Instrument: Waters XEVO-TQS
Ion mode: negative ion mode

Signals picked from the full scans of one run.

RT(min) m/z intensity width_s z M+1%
1.33 325.527 1.1e6 43 - -
1.33 272.830 9.0e5 18 - -
1.33 172.873 8.5e5 45 - -
1.36 194.325 1.7e6 20 - -
1.36 197.206 1.6e6 18 - -
1.36 94.489 1.2e6 12 - -
1.36 297.354 1.1e6 18 - -
1.36 195.926 8.0e5 29 - -
1.39 296.841 1.1e6 22 - -
1.39 219.170 9.7e5 14 - -
1.43 272.702 1.0e6 12 - -
1.43 173.129 7.1e5 24 - -
1.43 163.139 6.8e5 24 - -
1.46 255.157 1.7e6 22 - -
1.46 339.357 1.4e6 41 - -
1.46 273.022 9.6e5 10 - -
1.46 255.285 6.9e5 27 - -
1.50 146.553 2.8e6 16 - -
1.50 116.839 2.2e6 24 - -
1.50 310.992 1.5e6 12 - -
1.50 339.485 9.3e5 18 - -
1.50 338.781 7.3e5 24 - -
1.53 117.095 1.7e6 33 - -
1.53 296.906 1.1e6 22 - -
1.53 311.120 9.9e5 12 - -
1.56 94.681 2.3e6 10 - -
1.56 117.223 1.5e6 39 - -
1.56 283.395 1.1e6 14 - -
1.56 190.803 1.1e6 43 - -
1.56 338.845 1.0e6 51 - -
1.56 338.909 8.5e5 27 - -
1.60 194.901 3.5e6 12 - -
1.60 339.165 1.6e6 41 - -
1.60 339.229 1.4e6 29 - -
1.60 255.349 8.4e5 22 - -
1.63 147.514 2.9e6 12 - -
1.63 60.802 1.4e6 39 - -
1.63 228.967 1.3e6 18 - -
1.63 191.187 1.2e6 35 - -
1.63 255.477 1.0e6 29 - -
